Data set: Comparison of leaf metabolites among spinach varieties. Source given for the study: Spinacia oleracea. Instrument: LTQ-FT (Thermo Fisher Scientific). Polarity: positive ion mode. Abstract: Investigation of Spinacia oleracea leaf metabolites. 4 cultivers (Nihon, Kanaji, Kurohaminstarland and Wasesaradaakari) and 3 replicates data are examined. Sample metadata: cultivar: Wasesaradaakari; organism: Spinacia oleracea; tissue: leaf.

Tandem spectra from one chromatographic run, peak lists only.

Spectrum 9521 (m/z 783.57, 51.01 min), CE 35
|| No. || Mass || Rel. Int. ||
|| 1 || 332.22 || 40 ||
|| 2 || 386.22 || 27 ||
|| 3 || 388.02 || 44 ||
|| 4 || 427.19 || 33 ||
|| 5 || 444.50 || 33 ||
|| 6 || 453.21 || 69 ||
|| 7 || 473.23 || 45 ||
|| 8 || 503.37 || 75 ||
|| 9 || 504.36 || 100 ||
|| 10 || 505.52 || 86 ||
|| 11 || 533.30 || 58 ||
|| 12 || 546.90 || 40 ||
|| 13 || 590.23 || 53 ||
|| 14 || 626.64 || 52 ||
|| 15 || 642.51 || 38 ||
|| 16 || 686.02 || 45 ||
|| 17 || 728.60 || 72 ||
|| 18 || 729.57 || 26 ||
|| 19 || 739.53 || 31 ||
|| 20 || 748.76 || 45 ||
|| 21 || 765.38 || 28 ||
|| 22 || 767.49 || 60 ||

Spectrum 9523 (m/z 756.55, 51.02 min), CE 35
|| No. || Mass || Rel. Int. ||
|| 1 || 283.38 || 14 ||
|| 2 || 317.30 || 14 ||
|| 3 || 351.11 || 19 ||
|| 4 || 431.09 || 11 ||
|| 5 || 434.42 || 22 ||
|| 6 || 443.92 || 24 ||
|| 7 || 476.13 || 14 ||
|| 8 || 478.53 || 89 ||
|| 9 || 492.35 || 21 ||
|| 10 || 496.08 || 51 ||
|| 11 || 496.79 || 12 ||
|| 12 || 500.25 || 100 ||
|| 13 || 501.75 || 48 ||
|| 14 || 574.77 || 13 ||
|| 15 || 599.35 || 29 ||
|| 16 || 600.75 || 48 ||
|| 17 || 604.63 || 17 ||
|| 18 || 615.43 || 42 ||
|| 19 || 627.94 || 50 ||
|| 20 || 693.30 || 18 ||
|| 21 || 709.89 || 15 ||
|| 22 || 738.36 || 14 ||

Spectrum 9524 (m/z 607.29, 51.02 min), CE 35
|| No. || Mass || Rel. Int. ||
|| 1 || 395.29 || 11 ||
|| 2 || 547.27 || 100 ||
|| 3 || 548.30 || 16 ||
|| 4 || 575.28 || 6 ||
|| 5 || 579.28 || 2 ||

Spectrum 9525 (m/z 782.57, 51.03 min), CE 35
|| No. || Mass || Rel. Int. ||
|| 1 || 230.89 || 16 ||
|| 2 || 407.38 || 18 ||
|| 3 || 441.40 || 14 ||
|| 4 || 444.65 || 19 ||
|| 5 || 468.92 || 21 ||
|| 6 || 500.25 || 30 ||
|| 7 || 502.34 || 62 ||
|| 8 || 504.04 || 26 ||
|| 9 || 518.31 || 22 ||
|| 10 || 522.21 || 15 ||
|| 11 || 541.39 || 18 ||
|| 12 || 553.46 || 100 ||
|| 13 || 554.34 || 18 ||
|| 14 || 556.23 || 19 ||
|| 15 || 598.48 || 33 ||
|| 16 || 625.59 || 14 ||
|| 17 || 640.80 || 26 ||
|| 18 || 641.56 || 52 ||
|| 19 || 672.04 || 26 ||
|| 20 || 683.80 || 21 ||
|| 21 || 684.89 || 20 ||
|| 22 || 700.37 || 54 ||

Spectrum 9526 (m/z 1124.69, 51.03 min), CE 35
|| No. || Mass || Rel. Int. ||
|| 1 || 949.51 || 2 ||
|| 2 || 995.64 || 8 ||
|| 3 || 1038.61 || 4 ||
|| 4 || 1065.70 || 22 ||
|| 5 || 1066.61 || 100 ||
|| 6 || 1096.64 || 4 ||
|| 7 || 1105.88 || 5 ||
|| 8 || 1106.66 || 26 ||

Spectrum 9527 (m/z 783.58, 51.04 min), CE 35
|| No. || Mass || Rel. Int. ||
|| 1 || 336.03 || 33 ||
|| 2 || 386.24 || 30 ||
|| 3 || 453.13 || 66 ||
|| 4 || 501.47 || 100 ||
|| 5 || 502.24 || 34 ||
|| 6 || 503.37 || 56 ||
|| 7 || 504.25 || 44 ||
|| 8 || 505.44 || 53 ||
|| 9 || 518.56 || 37 ||
|| 10 || 520.43 || 26 ||
|| 11 || 521.61 || 82 ||
|| 12 || 522.57 || 32 ||
|| 13 || 549.17 || 23 ||
|| 14 || 583.43 || 24 ||
|| 15 || 642.34 || 77 ||
|| 16 || 643.93 || 71 ||
|| 17 || 681.37 || 59 ||
|| 18 || 684.58 || 24 ||
|| 19 || 708.34 || 44 ||
|| 20 || 741.64 || 26 ||
|| 21 || 765.64 || 48 ||
|| 22 || 770.54 || 28 ||

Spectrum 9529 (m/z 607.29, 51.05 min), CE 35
|| No. || Mass || Rel. Int. ||
|| 1 || 395.19 || 9 ||
|| 2 || 547.28 || 100 ||
|| 3 || 548.29 || 15 ||
|| 4 || 575.22 || 7 ||
|| 5 || 579.31 || 3 ||

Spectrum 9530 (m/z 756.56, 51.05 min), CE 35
|| No. || Mass || Rel. Int. ||
|| 1 || 325.10 || 16 ||
|| 2 || 393.07 || 28 ||
|| 3 || 397.33 || 15 ||
|| 4 || 419.04 || 26 ||
|| 5 || 434.26 || 21 ||
|| 6 || 478.19 || 100 ||
|| 7 || 496.48 || 16 ||
|| 8 || 500.22 || 64 ||
|| 9 || 518.27 || 12 ||
|| 10 || 587.66 || 13 ||
|| 11 || 599.40 || 55 ||
|| 12 || 600.52 || 73 ||
|| 13 || 610.33 || 35 ||
|| 14 || 615.59 || 11 ||
|| 15 || 624.54 || 20 ||
|| 16 || 659.79 || 16 ||
|| 17 || 692.57 || 18 ||
|| 18 || 696.09 || 21 ||
|| 19 || 709.60 || 49 ||
|| 20 || 724.36 || 16 ||
|| 21 || 739.21 || 31 ||
|| 22 || 740.79 || 11 ||

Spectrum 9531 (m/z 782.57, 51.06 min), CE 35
|| No. || Mass || Rel. Int. ||
|| 1 || 385.34 || 34 ||
|| 2 || 458.39 || 36 ||
|| 3 || 479.48 || 20 ||
|| 4 || 500.08 || 30 ||
|| 5 || 502.28 || 69 ||
|| 6 || 504.06 || 62 ||
|| 7 || 504.77 || 22 ||
|| 8 || 522.38 || 85 ||
|| 9 || 531.20 || 29 ||
|| 10 || 537.11 || 25 ||
|| 11 || 553.44 || 31 ||
|| 12 || 554.56 || 35 ||
|| 13 || 555.28 || 41 ||
|| 14 || 614.73 || 28 ||
|| 15 || 641.52 || 22 ||
|| 16 || 665.36 || 42 ||
|| 17 || 684.73 || 21 ||
|| 18 || 702.71 || 29 ||
|| 19 || 722.48 || 27 ||
|| 20 || 726.55 || 21 ||
|| 21 || 751.23 || 35 ||
|| 22 || 764.32 || 100 ||

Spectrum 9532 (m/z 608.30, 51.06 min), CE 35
|| No. || Mass || Rel. Int. ||
|| 1 || 395.27 || 4 ||
|| 2 || 396.28 || 2 ||
|| 3 || 547.27 || 100 ||
|| 4 || 548.27 || 59 ||
|| 5 || 549.24 || 3 ||
|| 6 || 575.26 || 6 ||
|| 7 || 576.25 || 4 ||
|| 8 || 579.30 || 3 ||

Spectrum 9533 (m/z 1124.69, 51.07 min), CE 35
|| No. || Mass || Rel. Int. ||
|| 1 || 864.51 || 3 ||
|| 2 || 995.57 || 7 ||
|| 3 || 1038.62 || 4 ||
|| 4 || 1065.74 || 14 ||
|| 5 || 1066.62 || 100 ||
|| 6 || 1096.60 || 6 ||
|| 7 || 1106.59 || 30 ||

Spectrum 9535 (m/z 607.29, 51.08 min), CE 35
|| No. || Mass || Rel. Int. ||
|| 1 || 395.22 || 5 ||
|| 2 || 547.31 || 100 ||
|| 3 || 548.39 || 14 ||
|| 4 || 575.26 || 6 ||
|| 5 || 579.33 || 2 ||
